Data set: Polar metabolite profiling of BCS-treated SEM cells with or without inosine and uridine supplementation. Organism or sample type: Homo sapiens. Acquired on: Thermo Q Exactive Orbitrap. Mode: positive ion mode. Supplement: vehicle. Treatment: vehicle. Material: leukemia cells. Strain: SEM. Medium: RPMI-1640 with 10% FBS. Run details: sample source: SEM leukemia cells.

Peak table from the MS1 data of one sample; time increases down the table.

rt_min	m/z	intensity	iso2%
6.60	277.089	3.2e5	-
6.60	708.487	1.7e5	-
6.60	810.132	1.6e5	-
6.60	252.071	1.5e5	-
6.60	245.113	1.5e5	-
6.60	112.076	1.2e5	-
6.60	359.253	1.0e5	-
6.60	114.066	9.6e4	-
6.60	169.086	8.6e4	-
6.62	371.315	1.1e5	-
6.62	518.257	8.7e4	-
6.64	130.086	1.6e5	-
6.64	410.374	1.5e5	-
6.64	123.040	1.2e5	-
6.64	614.482	9.4e4	-
6.66	88.076	8.0e5	-
6.66	149.027	2.3e5	-
6.66	176.139	1.1e5	-
6.67	186.076	2.4e5	-
6.67	344.090	1.3e5	-
6.67	116.076	8.8e4	-
6.69	227.102	2.5e5	-
6.69	116.066	1.9e5	-
6.69	665.463	8.3e4	-
6.71	154.044	2.3e5	-
6.71	362.120	1.3e5	-
6.71	230.066	1.1e5	-
6.71	158.081	1.1e5	-
6.71	391.086	9.4e4	-
6.73	140.071	9.5e4	-
6.75	431.079	1.1e5	-
6.75	344.994	9.9e4	-
6.75	686.992	9.1e4	-
6.77	311.108	1.3e5	-
6.77	406.131	1.1e5	-
6.79	275.073	5.7e5	-
6.79	167.045	3.5e5	-
6.79	203.103	2.9e5	-
6.79	285.013	2.7e5	-
6.79	216.087	2.1e5	-
6.79	235.092	1.9e5	-
6.79	387.089	1.7e5	-
6.79	420.320	1.4e5	-
6.79	154.050	1.1e5	-
6.79	138.076	1.1e5	-
6.81	173.021	4.7e5	-
6.81	248.076	3.2e5	-
6.81	366.115	2.8e5	-
6.81	89.034	1.7e5	-
6.81	333.061	1.4e5	-
6.81	365.107	1.4e5	-
6.81	438.158	1.2e5	-
6.81	379.086	1.1e5	-
6.81	370.331	9.8e4	-
6.81	136.039	9.7e4	-
6.81	368.315	9.6e4	-
6.83	185.056	8.2e5	-
6.83	438.100	4.2e5	-
6.83	137.035	2.2e5	-
6.83	809.586	1.3e5	-
6.83	251.076	1.2e5	-
6.85	366.139	2.1e5	-
6.85	413.061	1.6e5	-
6.85	441.057	1.4e5	-
6.85	838.628	1.4e5	-
6.87	294.081	6.9e5	-
6.87	98.984	3.0e5	-
6.87	813.682	2.0e5	-
6.87	270.118	1.9e5	-
6.87	403.084	1.7e5	-
6.87	155.045	1.6e5	-
6.87	85.028	1.2e5	-
6.87	364.123	1.1e5	-
6.87	155.010	9.9e4	-
6.87	173.132	9.1e4	-
6.89	399.088	1.8e5	-
6.89	213.016	1.5e5	-
6.89	330.102	1.5e5	-
6.89	816.644	9.9e4	-
6.89	275.135	9.7e4	-
6.89	115.123	8.5e4	-
6.91	303.049	6.8e5	-
6.91	276.071	4.3e5	-
6.91	305.001	3.0e5	-
6.91	217.071	2.4e5	-
6.91	322.106	1.8e5	-
6.91	113.023	1.8e5	-
6.91	174.076	1.8e5	-
6.91	160.024	1.5e5	-
6.91	548.504	1.4e5	-
6.91	322.008	1.3e5	-
6.91	192.058	1.2e5	-
6.91	147.080	1.1e5	-
6.91	133.105	1.1e5	-
6.91	410.129	9.6e4	-
6.91	111.055	9.1e4	-
6.91	188.128	8.8e4	-
6.91	310.310	8.6e4	-
6.93	249.060	6.8e5	-
6.93	196.073	4.9e5	-
6.93	173.056	3.9e5	-
6.93	359.038	2.8e5	-
6.93	297.097	2.1e5	-
6.93	302.052	1.9e5	-
6.93	314.146	1.4e5	-
6.93	207.061	1.4e5	-
6.93	104.034	1.3e5	-
6.93	178.035	1.3e5	-
6.93	103.039	1.1e5	-
6.93	242.065	9.6e4	-
6.93	123.055	9.2e4	-
6.95	298.093	7.6e5	-
6.95	231.050	6.1e5	-
6.95	260.076	3.0e5	-
6.95	454.119	2.6e5	-
6.95	218.066	2.6e5	-
6.95	472.110	2.2e5	-
6.95	330.047	1.9e5	-
6.95	236.150	1.7e5	-
6.95	319.022	1.6e5	-
6.95	500.105	1.5e5	-
6.95	103.058	1.2e5	-
6.95	253.111	1.2e5	-
6.95	160.060	1.1e5	-
6.95	144.138	1.1e5	-
6.95	187.071	9.2e4	-
6.96	213.039	1.9e5	-
6.96	347.017	1.5e5	-
6.96	797.623	1.5e5	-
6.96	362.108	1.3e5	-
6.96	200.055	1.3e5	-
6.96	216.196	1.1e5	-
6.96	185.044	1.1e5	-
6.96	138.079	1.0e5	-
6.96	353.087	1.0e5	-
6.98	331.044	6.2e5	-
6.98	209.003	2.0e5	-
6.98	325.092	2.0e5	-
6.98	201.040	1.7e5	-
6.98	173.044	1.5e5	-
6.98	258.060	1.2e5	-
6.98	174.128	1.2e5	-
6.98	160.097	1.2e5	-
6.98	290.269	1.1e5	-
6.98	294.116	1.0e5	-
7.00	271.042	5.0e5	-
7.00	188.055	1.0e5	-
7.00	143.082	9.1e4	-
7.00	246.061	9.1e4	-
7.02	188.092	2.5e5	-
7.02	563.110	1.3e5	-
7.02	298.112	1.0e5	-
7.02	72.044	9.6e4	-
7.04	148.097	2.9e5	-
7.04	433.331	1.0e5	-
7.04	461.207	7.8e4	-
7.06	111.055	9.3e4	-
7.06	176.055	8.6e4	-
7.08	392.118	1.6e5	-
7.08	167.082	7.8e4	-
7.10	247.140	3.6e5	-
7.10	357.081	2.8e5	-
7.10	284.097	2.4e5	-
7.10	236.014	9.0e4	-
7.10	291.081	8.9e4	-
7.10	196.060	8.2e4	-
7.12	401.214	1.8e5	-
7.12	398.077	1.0e5	-
7.12	237.196	9.9e4	-
7.12	150.076	8.6e4	-
7.14	252.144	6.1e5	-
7.14	257.077	5.9e5	-
7.14	205.118	2.0e5	-
7.14	123.040	1.1e5	-
7.14	263.000	8.7e4	-
7.14	346.124	7.7e4	-
7.16	187.108	1.9e5	-
7.16	230.006	1.7e5	-
7.16	160.060	1.1e5	-
7.16	118.050	9.5e4	-
7.16	173.133	8.7e4	-
7.18	397.073	5.0e5	-
7.18	146.081	2.6e5	-
7.18	178.071	1.9e5	-
7.18	316.063	1.2e5	-
7.18	142.086	1.0e5	-
7.18	158.081	1.0e5	-
7.18	170.081	8.9e4	-
7.20	220.081	5.9e5	-
7.20	303.068	2.7e5	-
7.20	314.084	2.3e5	-
7.20	750.405	1.6e5	-
7.20	335.058	1.4e5	-
7.20	327.032	1.2e5	-
7.20	418.961	8.3e4	-
7.22	202.071	7.1e5	-
7.22	248.016	1.2e5	-
7.22	424.089	1.0e5	-
7.22	313.033	1.0e5	-
7.22	200.017	9.6e4	-
